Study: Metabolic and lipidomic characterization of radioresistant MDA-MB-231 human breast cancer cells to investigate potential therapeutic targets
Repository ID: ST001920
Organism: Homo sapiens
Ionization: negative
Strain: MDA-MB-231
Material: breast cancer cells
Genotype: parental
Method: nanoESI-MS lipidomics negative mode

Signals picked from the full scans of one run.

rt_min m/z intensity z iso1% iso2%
1.79 1036.8 2.5e3 - - -
1.79 757.2 2.3e3 - - -
1.80 759.6 5.1e3 - - -
1.80 614.1 3.8e3 - - -
1.80 1014.5 2.8e3 - - -
1.80 1067.8 2.7e3 - - -
1.80 778.6 2.3e3 1 69 -
1.80 585.6 5.5e3 - - -
1.80 789.5 4.8e3 - - -
1.80 612.0 4.8e3 - - -
1.80 560.2 3.3e3 - - -
1.80 614.4 2.7e3 - - -
1.80 844.4 2.7e3 1 69 -
1.80 804.4 2.4e3 - - -
1.80 578.6 3.1e3 - - -
1.80 642.1 2.8e3 - - -
1.80 883.7 2.3e3 - - -
1.80 537.8 4.5e3 - - -
1.80 617.8 3.2e3 - - -
1.80 507.1 2.5e3 - - -
1.80 553.2 2.3e3 - - -
1.80 578.0 5.4e3 - - -
1.80 534.3 4.7e3 - - -
1.80 831.5 3.4e3 - - -
1.81 750.6 2.8e3 - - -
1.81 557.4 2.3e3 - - -
1.81 777.5 2.3e3 1 80 -
1.81 624.0 2.3e3 - - -
1.81 607.0 4.0e3 - - -
1.81 1012.6 2.6e3 - - -
1.81 887.1 2.2e3 - - -
1.81 539.1 4.8e3 - - -
1.81 590.1 4.3e3 - - -
1.81 805.3 3.7e3 - - -
1.81 819.4 3.5e3 - - -
1.81 783.8 3.4e3 - - -
1.81 625.4 2.3e3 - - -
1.81 844.5 2.4e3 1 69 -
1.81 911.6 2.4e3 1 74 -
1.81 1061.3 2.3e3 - - -
1.81 835.7 5.3e3 1 79 -
1.81 861.6 4.3e3 - - -
1.81 599.9 2.5e3 - - -
1.81 1063.9 2.4e3 - - -
1.81 792.4 2.4e3 - - -
1.82 863.6 5.4e3 - - -
1.82 538.2 4.4e3 - - -
1.82 558.0 3.1e3 - - -
1.82 583.1 5.4e3 - - -
1.82 718.5 4.7e3 1 66 -
1.82 587.9 4.3e3 - - -
1.82 569.3 2.9e3 - - -
1.82 837.8 2.8e3 - - -
1.82 510.2 2.4e3 - - -
1.82 586.4 4.6e3 - - -
1.82 590.2 3.6e3 - - -
1.82 510.1 2.8e3 - - -
1.82 624.2 2.5e3 - - -
1.82 622.2 2.3e3 - - -
1.82 1088.7 2.3e3 - - -
1.82 535.7 5.4e3 - - -
1.82 762.4 3.2e3 - - -
1.82 774.6 3.0e3 - - -
1.83 510.6 2.6e3 - - -
1.83 816.5 2.6e3 - - -
1.83 585.8 5.6e3 - - -
1.83 583.1 5.0e3 - - -
1.83 818.6 4.1e3 - - -
1.83 861.8 3.3e3 - - -
1.83 598.1 3.2e3 - - -
1.83 632.9 2.7e3 - - -
1.83 556.3 2.5e3 - - -
1.83 628.2 2.3e3 - - -
1.83 633.4 2.2e3 - - -
1.83 610.1 5.7e3 - - -
1.83 564.6 5.7e3 - - -
1.83 833.3 3.2e3 - - -
1.83 1040.7 3.1e3 - - -
1.83 911.7 2.6e3 - - -
1.83 811.5 2.6e3 - - -
1.83 761.5 5.6e3 - - -
1.83 790.4 4.1e3 1 68 -
1.83 808.9 3.7e3 - - -
1.83 510.6 3.0e3 - - -
1.83 623.6 2.9e3 - - -
1.83 790.8 2.8e3 - - -
1.83 766.5 2.3e3 - - -
1.83 588.2 4.0e3 - - -
1.83 613.3 3.9e3 - - -
1.83 575.7 3.6e3 - - -
1.83 776.6 2.8e3 - - -
1.83 810.9 2.5e3 - - -
1.83 821.5 2.5e3 - - -
1.83 1042.3 2.2e3 - - -
1.84 759.6 4.6e3 - - -
1.84 1042.6 3.2e3 - - -
1.84 626.2 3.0e3 - - -
1.84 812.5 2.6e3 - - -
1.84 865.5 2.3e3 - - -
1.84 748.6 5.1e3 - - -
1.84 612.0 4.5e3 - - -
1.84 567.2 4.4e3 - - -
1.84 831.7 3.2e3 - - -
1.84 532.9 2.5e3 - - -
1.84 568.1 5.5e3 - - -
1.84 567.0 4.1e3 - - -
1.84 556.7 3.4e3 - - -
1.84 534.7 4.5e3 - - -
1.84 789.9 3.8e3 - - -
1.84 614.2 3.6e3 - - -
1.84 632.1 3.4e3 - - -
1.84 722.6 2.7e3 - - -
1.84 1060.4 2.6e3 - - -
1.84 789.2 5.1e3 - - -
1.84 593.5 4.8e3 - - -
1.84 549.2 3.0e3 - - -
1.84 1039.5 2.8e3 - - -
1.84 745.6 2.5e3 - - -
1.85 598.4 3.5e3 - - -
1.85 834.4 3.5e3 - - -
1.85 537.8 2.8e3 - - -
1.85 1062.6 2.5e3 - - -
1.85 859.7 2.3e3 - - -
1.85 844.4 2.3e3 - - -
1.85 611.0 5.4e3 - - -
1.85 578.0 5.3e3 - - -
1.85 592.1 4.9e3 - - -
1.85 559.5 4.8e3 - - -
1.85 790.4 4.2e3 1 55 -
1.85 551.1 3.8e3 - - -
1.85 581.9 3.2e3 - - -
1.85 777.6 2.9e3 - - -
1.85 599.3 2.6e3 - - -
1.85 599.5 2.4e3 - - -
1.85 510.6 2.4e3 - - -
1.85 619.0 2.3e3 - - -
1.85 583.4 3.9e3 - - -
1.85 746.5 3.3e3 - - -
1.85 776.6 3.2e3 - - -
1.85 764.5 2.3e3 - - -
1.85 644.2 2.2e3 - - -
1.85 580.2 4.5e3 - - -
1.85 509.4 4.3e3 - - -
1.85 748.7 4.2e3 - - -
1.85 819.4 3.2e3 - - -
1.85 804.5 3.1e3 - - -
1.85 641.6 2.6e3 - - -
1.85 844.4 2.5e3 1 68 -
1.85 622.9 2.5e3 - - -
1.85 1040.3 2.4e3 1 90 -
1.85 1069.7 2.3e3 - - -
1.85 605.8 2.3e3 - - -
1.86 582.7 4.4e3 - - -
1.86 607.2 3.7e3 - - -
1.86 774.6 2.3e3 - - -
1.86 600.2 3.4e3 - - -
1.86 567.6 3.1e3 - - -
1.86 639.7 2.4e3 - - -
1.86 649.0 2.3e3 - - -
1.86 812.5 2.3e3 - - -
1.86 536.3 5.6e3 - - -
1.86 588.9 3.2e3 - - -
1.86 1036.4 2.4e3 - - -
1.86 718.6 5.0e3 - - -
1.86 886.3 4.1e3 - - -
1.86 600.4 3.1e3 1 44 -
1.86 569.5 2.4e3 - - -
1.86 776.8 2.4e3 - - -
1.87 835.6 5.5e3 1 70 -
1.87 749.7 2.3e3 - - -
1.87 559.0 5.7e3 - - -
1.87 785.1 5.5e3 - - -
1.87 591.3 3.1e3 - - -
1.87 757.7 2.9e3 - - -
1.87 812.7 2.8e3 - - -
1.87 625.1 2.3e3 - - -
1.87 635.0 2.3e3 - - -
1.87 1065.6 2.8e3 - - -
1.87 761.4 5.4e3 - - -
1.87 835.9 4.1e3 - - -
1.87 758.0 3.8e3 - - -
1.87 784.0 3.4e3 - - -
1.87 883.6 2.8e3 - - -
1.87 624.1 2.6e3 - - -
1.87 622.3 2.2e3 - - -
1.87 608.4 5.1e3 - - -
1.87 718.8 4.3e3 - - -
1.87 587.7 3.4e3 - - -
1.87 577.2 2.8e3 - - -
1.87 749.5 2.7e3 - - -
1.87 570.2 2.6e3 - - -
1.88 583.4 4.2e3 - - -
1.88 581.8 2.8e3 - - -
1.88 575.8 2.5e3 - - -
1.88 844.7 2.3e3 - - -
1.88 759.6 4.8e3 - - -
1.88 789.2 4.2e3 - - -
1.88 761.8 3.7e3 - - -
1.88 750.7 3.1e3 - - -
1.88 510.1 2.6e3 - - -
